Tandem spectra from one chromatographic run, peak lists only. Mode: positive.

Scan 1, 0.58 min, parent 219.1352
83.0478:6 86.0983:7 95.0582:8 105.0300:10 118.0837:8 119.0835:7 120.0835:9 127.9916:10 132.0975:32 133.1089:8 137.9248:9 139.0244:9 139.0491:10 140.9854:6 144.1034:8 158.0835:6 173.1317:37 179.0005:13 180.0109:8 181.9510:7 194.9920:12 195.0335:6 197.0202:26 212.9455:7 214.9679:8 214.9936:9 217.2644:8 219.1366:100

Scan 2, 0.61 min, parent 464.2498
126.0535:11 127.0869:58 155.0829:90 184.0745:7 213.1228:61 214.1249:10 224.1468:11 252.1011:12 252.1364:52 253.1350:10 255.1605:6 256.0250:5 294.1974:6 310.1785:71 311.1818:14 328.1649:5 349.1902:8 350.1856:5 361.9960:5 388.0616:6 399.9331:5 403.2641:5 407.2397:12 409.9232:6 410.0290:6 446.3528:5 448.1679:5 464.2522:100

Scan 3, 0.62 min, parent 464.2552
82.0280:4 116.0719:8 126.0585:3 127.0872:38 131.0964:5 152.8715:3 155.0822:28 156.0878:7 167.1213:4 195.1138:8 213.1248:27 252.1364:35 253.1400:5 254.1351:5 296.1178:3 310.1364:4 310.1772:56 311.1769:4 340.0710:4 349.1893:11 350.1549:4 350.2012:7 382.9801:3 407.2283:8 424.7655:3 444.9071:5 447.2272:3 464.2518:100

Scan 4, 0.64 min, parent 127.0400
84.0553:3 84.9579:14 85.0260:4 109.0285:6 112.0274:3 127.0400:100

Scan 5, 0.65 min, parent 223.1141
103.0510:2 105.0707:3 117.0737:2 117.8707:3 119.0739:16 120.0793:13 121.1030:3 123.0783:3 129.0735:2 130.0643:2 141.9549:2 143.0765:4 144.9875:3 148.1114:2 149.0236:2 158.0971:12 172.9492:2 176.0710:4 176.1078:100 177.1089:11 182.9848:2 184.0057:2 202.9746:3 204.1877:2 205.1348:2 213.0961:2 214.9903:3 223.1149:4

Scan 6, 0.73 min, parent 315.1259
105.0356:4 116.0722:4 133.0636:5 149.0599:100 150.0650:11 162.0364:4 163.1247:4 164.9787:4 169.1376:4 171.1150:5 173.1237:6 186.9378:4 190.9979:5 199.1108:9 205.0823:5 213.1228:17 214.1332:7 237.0108:6 253.2168:4 259.0259:4 259.9855:5 272.0509:4 280.1550:4 281.8698:5 286.2827:5 306.9660:7 311.0365:6 311.8666:7

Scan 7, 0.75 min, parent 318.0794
122.0947:12 132.1053:14 141.0510:9 149.0597:10 150.0023:11 150.0617:35 153.9166:10 172.0423:31 173.1337:12 179.0393:10 180.1842:12 188.0363:9 231.9942:13 236.0448:11 239.1414:11 253.2330:10 254.0377:25 272.0511:100 277.0403:11 280.0209:12 287.0461:11 290.0573:71 293.0262:22 295.0265:10 295.0650:65 296.0635:28 311.0396:26 313.0740:19

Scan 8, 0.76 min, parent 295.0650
118.0893:8 120.9266:10 121.1006:7 123.1155:8 135.9315:9 153.9499:28 157.0701:10 161.0697:7 171.9589:7 176.0317:6 185.0100:6 205.0497:7 206.9942:10 210.0700:8 218.0233:7 230.9966:8 231.9760:7 236.0304:23 239.1719:12 254.0416:22 259.0488:10 271.9747:11 272.0505:100 272.2654:8 273.0507:15 282.2015:6 290.0553:42 295.0634:86

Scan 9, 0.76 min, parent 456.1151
135.9348:8 152.9639:11 153.9475:14 167.0037:7 170.9732:12 171.9341:12 171.9574:16 186.9484:14 188.9862:18 189.9686:12 204.9582:14 206.9977:17 215.0490:8 250.9279:18 268.9422:44 284.9153:12 295.0652:8 332.0801:10 351.0229:38 351.0779:9 353.0178:9 366.9890:18 392.0604:8 394.1893:8 433.0513:8 433.1005:100 450.0802:10 451.1282:10

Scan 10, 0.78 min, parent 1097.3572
122.0950:4 197.0965:10 198.1001:2 202.0523:100 203.0545:6 204.0491:4 220.0624:24 221.0652:2 222.0596:1 301.1581:4 333.9272:2 376.1573:2 381.1139:88 382.1153:14 383.1118:8 387.1108:1 555.2188:2 556.2242:2 557.1675:2 557.2120:2 560.1746:77 561.1779:17 562.1710:11 646.7024:2 647.2020:2 739.2364:19 740.2385:6 741.2291:5

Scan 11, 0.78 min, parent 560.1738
83.0852:5 119.9704:2 122.0947:31 170.9773:1 188.9829:1 197.0943:4 202.0522:100 203.0549:5 204.0475:4 220.0625:31 221.0638:2 222.0584:1 243.0774:1 268.9449:3 301.1530:6 305.0360:2 315.0351:1 333.9274:2 341.7603:1 346.0740:3 350.0362:2 351.0239:2 378.1069:1 381.1130:36 382.1174:6 383.1072:3 387.1139:2 512.0725:2

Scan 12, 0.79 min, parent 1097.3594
122.0946:5 197.0966:11 198.1004:2 202.0523:100 203.0553:7 204.0508:5 220.0627:23 221.0657:2 301.1574:4 346.0705:1 376.1579:5 377.1630:2 381.1136:83 382.1165:16 383.1115:10 387.1121:2 555.2184:2 556.2166:3 557.2177:2 560.1741:69 561.1747:16 562.1693:12 563.1783:2 646.7028:1 739.2372:17 740.2399:6 741.2271:5 742.2271:1

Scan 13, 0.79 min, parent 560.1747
83.0850:8 84.0884:1 119.9739:2 122.0949:24 123.1000:2 188.9865:2 197.0940:6 199.0914:2 201.9947:2 202.0523:100 203.0562:9 204.0498:3 220.0614:38 221.0633:3 222.0611:3 250.9362:3 268.9359:1 301.1599:4 306.0382:1 350.0461:2 351.0198:5 353.0132:1 378.1181:2 381.1123:33 382.1140:5 383.1153:4 387.1164:3 433.0984:2

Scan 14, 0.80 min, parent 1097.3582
122.0950:4 197.0965:10 198.0983:2 202.0520:100 203.0556:7 204.0491:4 220.0623:19 301.1568:4 376.1585:4 381.1137:96 382.1157:14 383.1078:8 384.1205:2 387.1071:2 512.0741:1 555.2184:2 556.2254:2 557.1721:2 560.0859:2 560.1747:74 561.1771:16 562.1719:11 563.1786:2 580.1671:2 646.7023:3 739.2357:19 740.2374:5 741.2336:3

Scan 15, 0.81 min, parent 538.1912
82.9997:1 83.0853:100 84.0893:8 130.0602:1 149.0658:1 164.9825:1 173.1355:1 180.0688:60 181.0747:2 182.0672:2 197.0962:2 198.0805:17 221.1032:1 265.1054:1 277.0084:1 277.0527:12 278.0615:1 288.0492:1 355.1668:1 359.0780:4 359.1296:65 359.3514:1 360.0905:2 360.1345:16 361.1245:6 380.0731:1 494.0811:1 536.3026:2

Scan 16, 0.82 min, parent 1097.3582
122.0952:3 197.0972:7 198.0978:1 202.0520:77 203.0550:6 204.0514:2 220.0620:14 221.0614:1 301.1569:2 376.1564:4 377.1600:1 381.1140:81 382.1154:10 383.1129:7 555.2195:3 556.2234:2 557.1653:2 557.2191:2 560.1745:100 561.1757:20 562.1722:17 563.1689:2 646.6996:3 647.6890:2 739.2360:26 740.2419:7 741.2260:7 742.2457:2

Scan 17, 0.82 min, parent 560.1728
83.0850:6 119.9719:3 122.0946:33 123.0994:2 140.1061:2 170.9764:4 197.0978:5 198.0997:2 199.0887:3 202.0510:100 203.0527:6 204.0439:5 220.0619:29 221.0665:2 222.0705:2 254.9592:1 268.9422:3 301.1588:5 333.0241:1 346.0712:4 347.0657:2 350.0375:3 381.1127:26 382.1174:6 383.1217:2 432.1210:2 512.0229:2 512.0692:3

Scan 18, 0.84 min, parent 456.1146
135.9400:34 137.9415:11 153.9490:11 170.9769:28 171.9584:10 171.9752:12 172.9591:9 186.9495:10 188.9857:63 189.9703:23 191.9673:13 204.9544:11 206.9966:14 207.9819:12 268.9442:52 275.1058:13 284.9203:22 286.9494:18 309.0252:10 333.0114:12 351.0205:36 358.6700:11 369.0292:11 371.9948:12 433.0953:100 434.1048:15 435.1066:25 456.1162:9

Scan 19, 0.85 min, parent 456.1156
83.0858:24 135.9361:16 152.9658:17 168.9446:11 170.9771:39 171.9622:24 172.9686:15 187.0359:10 188.9819:47 189.9811:12 204.9603:21 208.9951:20 235.9768:10 268.9449:28 269.1222:12 270.9364:10 272.0508:33 280.2101:14 284.9087:16 286.9568:14 300.9668:10 350.9824:10 351.0288:32 366.9983:15 432.9239:13 433.1010:100 434.0977:15 435.0869:11

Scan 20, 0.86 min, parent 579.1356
100.1130:100 135.9399:23 153.9473:15 170.9741:53 171.9627:28 175.0076:14 188.9843:29 189.9693:21 193.0176:29 211.0089:15 211.0280:27 221.0077:14 224.0350:61 257.0368:24 268.9418:83 317.9954:27 351.0202:52 382.2329:14 400.0707:26 403.0875:24 418.0889:97 434.0956:17 490.1000:17 496.1017:16 512.0717:42 514.1910:20 532.2115:25 579.1309:37

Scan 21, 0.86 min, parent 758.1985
100.1136:20 152.9673:23 170.9738:14 188.9850:11 189.9689:14 193.0180:18 224.0336:69 232.9194:11 250.9343:17 257.0330:16 268.9419:43 272.0079:8 317.9998:9 336.0091:16 349.9728:11 351.0221:41 353.0356:10 400.0747:20 403.0886:20 418.0858:51 433.1047:25 493.1385:8 496.1099:8 579.1430:34 594.1465:100 595.1495:26 596.1481:28 598.1341:11

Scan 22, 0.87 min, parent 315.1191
105.0350:7 135.9373:6 136.1042:4 137.0728:9 149.0276:5 149.0603:100 150.0638:17 152.0157:8 167.0251:5 172.0478:8 188.0359:17 192.0498:5 197.0554:7 213.1272:7 214.1302:4 225.9594:5 254.0366:6 266.9764:4 272.0492:27 290.0610:10 293.0265:19 295.0603:21 309.0343:4 310.0351:5 311.0334:16 313.0693:5 313.1070:6 313.2078:10

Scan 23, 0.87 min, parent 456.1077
135.9375:10 136.9397:10 149.0623:10 153.9482:15 170.9784:40 171.9619:17 180.9598:11 186.9497:26 188.9865:36 200.0498:12 204.9577:16 219.0237:10 230.0471:11 257.1577:9 262.0987:9 268.9387:39 279.1088:9 284.9106:10 293.0214:14 305.9959:13 315.0045:12 351.0244:21 356.0193:11 365.7134:9 415.0943:17 421.7508:11 433.1018:100 451.1111:27

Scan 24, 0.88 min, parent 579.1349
100.1104:51 108.0602:12 135.9373:14 152.9652:13 170.9782:25 188.9846:40 189.9739:18 193.0175:25 211.0276:44 224.0331:60 229.0457:14 239.0210:16 257.0311:49 268.9377:14 268.9549:14 272.0578:14 318.0046:35 335.9946:23 351.0225:14 376.0527:15 400.0793:21 403.0989:18 418.0833:100 419.0887:19 433.1008:20 434.0944:15 436.1033:21 579.1340:26

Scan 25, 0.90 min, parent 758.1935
100.1112:21 188.9868:19 193.0175:23 221.0186:8 224.0314:43 239.0163:11 250.9379:10 331.7629:9 336.0106:18 351.0278:18 370.9757:8 381.1158:10 400.0746:16 403.0960:18 418.0841:34 419.0832:8 435.0883:10 458.8560:12 515.5378:8 525.2765:12 576.1518:14 579.1352:100 581.1364:8 581.6603:8 586.0426:9 594.1437:37 595.1546:21 660.2007:8

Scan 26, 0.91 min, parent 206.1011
115.0540:3 117.0587:1 118.0658:8 119.0715:1 130.0657:4 132.0802:4 142.0660:5 143.0729:4 144.0798:11 146.0610:35 147.0664:4 155.0588:1 159.0917:7 160.0754:2 160.0954:1 170.0605:4 171.0648:1 188.0714:100 189.0756:10 206.0990:2

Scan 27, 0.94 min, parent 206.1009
115.0543:1 117.0591:2 118.0647:8 130.0645:3 132.0813:5 142.0680:2 143.0740:2 144.0822:9 145.0831:1 146.0601:24 147.0649:3 159.0924:6 170.0594:2 188.0718:100 189.0752:8 190.0761:1 206.1002:1

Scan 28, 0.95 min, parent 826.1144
130.0553:7 160.0980:8 170.0652:8 188.0708:49 191.9540:8 205.1017:33 243.9231:8 245.0904:6 315.0970:8 440.1309:11 440.1891:6 463.1115:8 469.2052:8 475.9930:13 508.0374:8 532.0735:7 539.0183:10 539.9980:15 544.5890:7 558.0162:9 612.0569:7 621.9771:23 622.0285:100 623.0331:15 624.0345:12 644.0052:8 680.3098:10 716.9001:8

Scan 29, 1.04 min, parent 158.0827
84.0440:85 86.0579:4 93.0692:5 97.0069:9 97.0595:7 98.0691:11 106.9936:35 125.0008:18 128.9490:8 129.0056:8 130.0838:10 131.0858:8 135.9468:8 144.9778:5 152.0249:4 153.0028:9 158.0825:100

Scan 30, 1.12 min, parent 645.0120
187.0586:39 188.0582:41 204.0884:41 240.8230:70 259.1742:50 270.9854:52 309.1370:48 324.0079:56 327.9058:37 365.1602:48 376.9641:67 383.0441:44 387.0056:39 393.1231:39 397.0854:35 400.9467:54 443.9529:57 455.0243:46 460.8464:35 467.9270:54 485.9059:39 499.2410:44 507.5522:43 541.0987:37 579.8406:44 598.5432:39 622.0317:69 645.0145:100

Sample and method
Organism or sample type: Homo sapiens
Mass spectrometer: impact
Extract: ethanol-water (9:1)
Method: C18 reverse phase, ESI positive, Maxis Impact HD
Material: feces
Time: day 12
Clinical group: healthy
Data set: Malawi Legume Study
Tags: Stool, metabolomics
